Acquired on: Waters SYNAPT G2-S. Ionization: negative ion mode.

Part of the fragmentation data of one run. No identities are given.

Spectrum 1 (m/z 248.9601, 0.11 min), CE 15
69.970 (58), 153.919 (62), 159.893 (100), 160.904 (68), 168.864 (62), 168.924 (58), 180.911 (73), 213.087 (69)

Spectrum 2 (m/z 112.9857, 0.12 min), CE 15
76.391 (100), 99.927 (90)

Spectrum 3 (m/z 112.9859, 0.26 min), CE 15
99.929 (100)

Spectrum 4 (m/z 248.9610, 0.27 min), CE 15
114.065 (80), 158.909 (69), 183.863 (94), 183.869 (29), 188.929 (40), 203.954 (100)

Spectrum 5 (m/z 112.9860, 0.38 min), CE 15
65.567 (48), 66.902 (38), 99.927 (100)

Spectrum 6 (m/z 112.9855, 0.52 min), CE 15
64.402 (74), 99.928 (43), 102.120 (100)

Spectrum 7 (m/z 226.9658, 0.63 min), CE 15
70.999 (98), 72.000 (19), 72.997 (47), 86.996 (23), 90.061 (22), 91.003 (31), 114.988 (59), 115.989 (30), 121.123 (22), 123.036 (39), 135.914 (26), 136.922 (100), 139.090 (31), 139.909 (35), 140.947 (65), 152.915 (32), 154.916 (26), 174.170 (35), 178.183 (26), 180.912 (57), 197.815 (71), 204.956 (30)

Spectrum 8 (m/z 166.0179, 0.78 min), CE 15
79.953 (7), 79.958 (31), 90.064 (6), 96.958 (7), 96.987 (11), 102.055 (8), 106.981 (48), 107.986 (6), 120.946 (5), 121.029 (9), 124.006 (4), 124.010 (15), 125.011 (14), 166.016 (100)

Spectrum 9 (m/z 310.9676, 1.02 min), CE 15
85.027 (7), 87.009 (21), 111.008 (100), 129.017 (7), 191.020 (50)

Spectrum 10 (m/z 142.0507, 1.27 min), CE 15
58.718 (47), 88.434 (50), 116.347 (100), 142.050 (56)

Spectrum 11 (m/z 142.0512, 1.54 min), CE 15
89.768 (68), 98.900 (100), 142.053 (71)

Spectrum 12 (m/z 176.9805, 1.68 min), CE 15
81.009 (5), 83.026 (19), 96.021 (6), 110.036 (21), 122.024 (12), 124.906 (5), 134.046 (10), 135.028 (6), 137.021 (6), 137.027 (13), 138.031 (100), 162.038 (5), 166.016 (6)

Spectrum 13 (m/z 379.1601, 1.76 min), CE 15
94.027 (19), 113.026 (20), 134.047 (26), 135.011 (17), 146.032 (24), 148.043 (22), 153.068 (29), 160.004 (16), 161.048 (26), 165.039 (60), 165.046 (17), 184.003 (20), 187.065 (20), 195.065 (20), 204.836 (26), 214.830 (27), 223.023 (29), 265.078 (16), 315.074 (17), 335.049 (19), 361.155 (16), 379.161 (100)

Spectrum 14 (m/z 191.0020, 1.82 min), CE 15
80.966 (24), 106.040 (21), 111.045 (100), 148.026 (32), 148.966 (39), 177.064 (55), 190.999 (22), 191.003 (47)

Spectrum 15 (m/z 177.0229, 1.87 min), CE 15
81.103 (38), 99.996 (40), 107.062 (65), 108.018 (63), 108.022 (30), 122.024 (60), 137.023 (40), 150.022 (45), 159.895 (100), 165.035 (72)

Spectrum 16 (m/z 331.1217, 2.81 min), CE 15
96.960 (5), 110.975 (1), 134.037 (1), 149.098 (1), 177.126 (1), 181.017 (4), 182.821 (1), 264.089 (1), 265.105 (1), 266.106 (1), 301.075 (14), 302.079 (3), 303.069 (1), 303.079 (1), 314.335 (1), 316.106 (1), 331.122 (100)

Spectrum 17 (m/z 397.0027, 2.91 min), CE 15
107.050 (34), 187.007 (100), 188.010 (8)

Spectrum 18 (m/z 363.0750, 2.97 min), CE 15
83.051 (5), 85.102 (5), 99.008 (8), 125.095 (8), 147.045 (5), 159.045 (8), 160.035 (5), 174.032 (5), 183.057 (5), 187.007 (5), 187.076 (5), 192.042 (5), 205.084 (8), 207.073 (8), 222.090 (11), 245.858 (6), 248.088 (6), 275.205 (8), 283.120 (6), 296.107 (5), 319.192 (100), 320.194 (23)

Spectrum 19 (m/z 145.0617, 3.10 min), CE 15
67.585 (100)

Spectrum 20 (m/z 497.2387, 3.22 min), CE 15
85.029 (4), 321.207 (100), 322.210 (20), 497.239 (14)

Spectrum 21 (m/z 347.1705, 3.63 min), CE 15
75.008 (51), 77.919 (64), 142.096 (39), 145.031 (36), 152.892 (29), 157.013 (44), 176.978 (43), 178.054 (41), 213.074 (33), 215.856 (34), 223.080 (56), 229.099 (36), 236.032 (57), 237.106 (46), 268.067 (38), 271.096 (100), 280.111 (51), 286.844 (51), 287.151 (31), 288.827 (34), 295.164 (69), 347.170 (93)

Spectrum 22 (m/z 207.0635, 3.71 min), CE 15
95.085 (20), 126.998 (15), 128.991 (14), 130.044 (30), 131.051 (100), 144.943 (14), 159.038 (20), 161.060 (80), 167.029 (15), 179.069 (16), 196.990 (22)

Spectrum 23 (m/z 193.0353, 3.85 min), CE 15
63.455 (46), 121.032 (48), 131.050 (52), 138.033 (100)

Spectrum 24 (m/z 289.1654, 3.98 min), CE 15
108.022 (19), 125.100 (27), 139.937 (13), 145.064 (17), 163.039 (26), 165.175 (11), 177.056 (13), 198.023 (27), 207.063 (15), 207.860 (11), 209.103 (12), 211.045 (100), 212.028 (12), 213.056 (10), 245.173 (20), 250.052 (13), 271.161 (16)

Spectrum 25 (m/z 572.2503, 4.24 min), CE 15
52.928 (1), 84.022 (2), 96.960 (12), 114.948 (1), 206.955 (1), 221.079 (1), 247.072 (1), 351.160 (1), 359.840 (1), 364.169 (1), 368.002 (1), 369.172 (1), 397.124 (1), 412.159 (1), 427.954 (1), 437.118 (1), 438.181 (1), 463.278 (1), 495.180 (1), 513.081 (1), 534.176 (1), 572.252 (100)

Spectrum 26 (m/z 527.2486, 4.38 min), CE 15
319.191 (100), 320.194 (23), 527.250 (4)

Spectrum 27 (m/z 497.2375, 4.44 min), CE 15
321.207 (100), 322.210 (20), 497.238 (17)

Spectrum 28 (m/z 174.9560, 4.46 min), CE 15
118.965 (20), 130.063 (100), 130.069 (17), 130.348 (23)

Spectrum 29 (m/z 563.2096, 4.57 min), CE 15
270.156 (8), 319.191 (100), 320.194 (33), 345.153 (6), 387.178 (5), 495.223 (25), 563.207 (21)

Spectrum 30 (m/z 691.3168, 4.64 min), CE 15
345.155 (100), 346.159 (15)

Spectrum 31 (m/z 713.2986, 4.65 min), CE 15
345.155 (100), 346.158 (16), 713.298 (100)

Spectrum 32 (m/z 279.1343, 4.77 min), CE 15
66.034 (5), 90.996 (7), 96.958 (7), 107.038 (16), 108.045 (100), 109.046 (5), 119.162 (5), 125.047 (7), 128.073 (31), 186.226 (5), 198.053 (6), 203.053 (7), 217.936 (5), 225.872 (8), 237.121 (46), 237.126 (51), 238.128 (8)

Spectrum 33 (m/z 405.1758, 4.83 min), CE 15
67.021 (100), 85.029 (29), 113.025 (51), 129.090 (31), 149.133 (89), 157.014 (53), 167.142 (66), 206.849 (33), 207.101 (62), 220.063 (76), 221.152 (64), 239.128 (66), 260.984 (31), 266.310 (31), 279.948 (80), 305.124 (62), 313.095 (40), 341.789 (44), 347.154 (67), 349.204 (36), 361.191 (69), 373.694 (44)

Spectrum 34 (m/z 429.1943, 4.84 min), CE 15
87.008 (1), 96.959 (5), 101.935 (1), 120.998 (1), 126.041 (1), 145.064 (1), 213.057 (1), 216.008 (1), 226.036 (1), 232.071 (1), 255.163 (1), 265.136 (1), 286.203 (1), 303.195 (1), 353.821 (1), 355.119 (1), 361.183 (1), 363.179 (1), 368.211 (1), 369.138 (1), 419.126 (1), 429.194 (100)

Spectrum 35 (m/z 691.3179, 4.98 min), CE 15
212.003 (33), 235.782 (45), 238.885 (98), 248.959 (62), 254.077 (58), 262.112 (52), 294.026 (43), 323.056 (100), 345.151 (48), 345.948 (46), 352.082 (55), 373.081 (45), 384.016 (36), 397.002 (40), 403.111 (50), 406.727 (45), 432.989 (55), 511.783 (33), 543.006 (33), 579.036 (36), 580.042 (91), 599.008 (34)

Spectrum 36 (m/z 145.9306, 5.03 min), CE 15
70.268 (100)

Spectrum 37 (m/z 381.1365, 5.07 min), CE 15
79.957 (31), 133.065 (23), 134.959 (23), 136.932 (36), 156.114 (23), 184.088 (31), 189.092 (35), 200.881 (46), 201.020 (21), 252.959 (33), 266.110 (33), 269.070 (60), 271.050 (35), 302.149 (79), 302.379 (21), 335.107 (21), 345.765 (50), 349.897 (45), 381.136 (100)

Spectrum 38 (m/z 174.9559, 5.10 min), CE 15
52.242 (100), 119.049 (94), 148.900 (51), 159.029 (69)

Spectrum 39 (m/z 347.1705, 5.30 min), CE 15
75.011 (7), 86.035 (11), 87.908 (10), 96.961 (9), 113.024 (8), 118.924 (19), 126.898 (7), 140.963 (18), 195.098 (17), 204.117 (9), 210.057 (11), 212.956 (13), 213.020 (22), 215.827 (11), 226.070 (8), 237.150 (10), 265.105 (10), 278.949 (12), 285.109 (9), 286.844 (10), 288.154 (8), 347.171 (100)

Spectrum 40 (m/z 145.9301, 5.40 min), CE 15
99.642 (100)

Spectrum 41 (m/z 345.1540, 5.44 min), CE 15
75.009 (83), 101.942 (60), 108.993 (48), 113.023 (36), 114.027 (57), 142.944 (69), 151.904 (45), 165.058 (48), 165.975 (36), 181.122 (45), 184.056 (60), 219.067 (69), 238.179 (60), 255.102 (60), 258.877 (57), 266.141 (60), 269.138 (38), 276.108 (100), 294.799 (43), 303.168 (67), 328.407 (43)

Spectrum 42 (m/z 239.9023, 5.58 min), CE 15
102.972 (67), 131.084 (49), 151.898 (40), 156.944 (35), 159.043 (51), 159.049 (67), 160.050 (81), 160.075 (86), 161.082 (65), 192.896 (41), 199.078 (100), 223.833 (49), 225.057 (35)

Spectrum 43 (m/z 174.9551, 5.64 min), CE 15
91.891 (100), 118.963 (38), 123.089 (45), 130.965 (40)

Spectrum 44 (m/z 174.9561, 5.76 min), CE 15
97.930 (100), 131.199 (94)

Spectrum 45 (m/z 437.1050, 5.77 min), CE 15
85.029 (23), 113.024 (40), 134.961 (6), 163.039 (67), 163.043 (23), 172.855 (7), 178.064 (100), 189.092 (5), 193.082 (6), 193.088 (16), 196.896 (6), 210.009 (8), 215.914 (5), 217.123 (8), 218.129 (5), 219.095 (5), 219.133 (12), 225.864 (5), 324.111 (6), 369.116 (14), 370.121 (6), 393.136 (9)

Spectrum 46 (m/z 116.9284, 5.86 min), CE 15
99.927 (100)

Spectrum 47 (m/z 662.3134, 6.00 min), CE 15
245.949 (21), 284.140 (21), 445.957 (17), 466.202 (17), 474.116 (16), 475.140 (16), 533.167 (29), 542.253 (16), 549.134 (26), 549.143 (36), 550.146 (45), 573.133 (23), 575.138 (77), 579.182 (21), 580.161 (19), 594.140 (100), 595.142 (53), 597.136 (19), 617.124 (18), 619.124 (19), 645.119 (22), 662.306 (34)

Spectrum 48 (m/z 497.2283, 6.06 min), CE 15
85.028 (72), 113.025 (81), 170.939 (42), 176.030 (25), 215.097 (26), 229.116 (27), 273.141 (40), 282.071 (34), 310.956 (26), 321.173 (42), 363.187 (59), 403.129 (44), 407.164 (33), 413.186 (26), 421.061 (26), 426.041 (45), 428.181 (27), 429.200 (56), 431.212 (50), 436.205 (27), 450.146 (40), 497.229 (100)

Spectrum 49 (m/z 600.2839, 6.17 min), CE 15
96.960 (7), 187.926 (1), 330.408 (1), 464.300 (2), 532.281 (1), 600.284 (100)

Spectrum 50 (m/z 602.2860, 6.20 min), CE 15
117.936 (42), 171.045 (34), 187.946 (34), 223.095 (76), 224.099 (36), 238.257 (50), 256.102 (32), 292.085 (38), 292.096 (33), 302.115 (31), 367.022 (38), 371.170 (31), 371.224 (50), 383.161 (42), 428.177 (54), 442.747 (32), 466.208 (38), 529.207 (100), 530.726 (29), 535.314 (44), 543.208 (29), 545.166 (41)

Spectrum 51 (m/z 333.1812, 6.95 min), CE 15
96.016 (7), 113.023 (7), 126.010 (26), 151.113 (11), 157.015 (7), 157.151 (8), 170.077 (10), 175.027 (12), 178.902 (7), 182.061 (7), 189.973 (100), 189.977 (36), 190.972 (15), 191.971 (55), 207.859 (8), 223.875 (8), 245.152 (7), 264.079 (10), 269.939 (7), 275.027 (11), 277.021 (17), 289.144 (9)

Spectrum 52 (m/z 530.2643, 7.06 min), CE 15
245.116 (32), 289.105 (21), 290.111 (5), 385.211 (5), 448.305 (33), 448.314 (8), 449.157 (4), 449.309 (100), 450.311 (23), 451.092 (4), 451.310 (4), 463.233 (5), 465.138 (17), 530.264 (56)

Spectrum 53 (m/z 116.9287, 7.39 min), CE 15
75.212 (20), 99.926 (100), 116.928 (29)

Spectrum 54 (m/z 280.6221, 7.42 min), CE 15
79.957 (7), 96.961 (100), 98.966 (23), 123.108 (7), 147.912 (12), 149.909 (11), 151.922 (7), 159.892 (8), 199.898 (9), 201.128 (17), 248.133 (22), 248.830 (10), 251.038 (7), 254.750 (14), 263.165 (8)

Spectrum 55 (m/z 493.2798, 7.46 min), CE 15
71.014 (5), 101.028 (5), 174.827 (6), 220.945 (3), 249.815 (4), 261.930 (4), 265.856 (5), 268.042 (4), 313.221 (7), 317.198 (7), 319.191 (6), 319.198 (10), 337.193 (5), 341.107 (4), 357.257 (4), 359.216 (10), 360.297 (4), 363.050 (5), 444.766 (4), 447.293 (3), 460.029 (4), 493.280 (100)

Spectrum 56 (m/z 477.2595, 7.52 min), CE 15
94.031 (1), 113.025 (1), 121.041 (4), 159.098 (2), 223.171 (29), 224.175 (2), 231.136 (2), 274.217 (1), 282.220 (1), 283.225 (1), 284.200 (2), 286.220 (6), 287.222 (2), 300.232 (1), 301.229 (3), 303.158 (5), 325.231 (2), 343.238 (3), 344.243 (2), 433.189 (2), 433.271 (1), 477.261 (100)

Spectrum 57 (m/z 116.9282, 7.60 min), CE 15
75.997 (35), 94.044 (29), 99.924 (100), 116.928 (21)

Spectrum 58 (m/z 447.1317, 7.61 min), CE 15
149.001 (12), 157.089 (5), 158.927 (5), 179.071 (9), 247.818 (5), 250.143 (6), 265.827 (18), 271.173 (16), 271.228 (16), 272.230 (7), 305.139 (5), 321.765 (5), 332.140 (5), 349.237 (5), 363.216 (5), 381.194 (9), 382.228 (11), 388.106 (5), 423.291 (10), 431.099 (10), 432.105 (6), 447.135 (100)

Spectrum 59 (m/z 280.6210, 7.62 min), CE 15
96.961 (100), 99.927 (23), 124.008 (52), 151.041 (20), 151.894 (18), 157.065 (19), 166.129 (31), 184.048 (14), 214.153 (30), 219.951 (27), 235.165 (19), 245.833 (21), 246.075 (63), 258.986 (16), 260.105 (20), 265.182 (23)

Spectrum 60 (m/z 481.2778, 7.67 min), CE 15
100.935 (26), 102.945 (22), 138.914 (22), 174.871 (28), 187.063 (28), 195.175 (17), 208.109 (17), 216.875 (23), 228.878 (22), 259.204 (20), 265.218 (35), 305.148 (15), 307.226 (18), 340.761 (15), 345.206 (16), 376.238 (21), 395.214 (17), 397.217 (34), 398.214 (21), 419.242 (47), 468.155 (28), 481.275 (100)

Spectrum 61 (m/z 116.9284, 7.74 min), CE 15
99.926 (100), 116.928 (26)

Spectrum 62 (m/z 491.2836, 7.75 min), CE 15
61.901 (77), 177.092 (50), 208.840 (38), 235.173 (54), 245.113 (70), 246.114 (34), 269.981 (84), 271.874 (54), 289.106 (66), 317.214 (71), 318.764 (62), 337.040 (79), 338.791 (38), 343.220 (43), 356.097 (64), 357.093 (100), 357.200 (43), 373.240 (82), 379.012 (39), 402.001 (59), 409.188 (39), 445.264 (59)

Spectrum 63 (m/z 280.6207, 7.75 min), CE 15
251.047 (21), 252.053 (11), 267.079 (100), 268.086 (18)
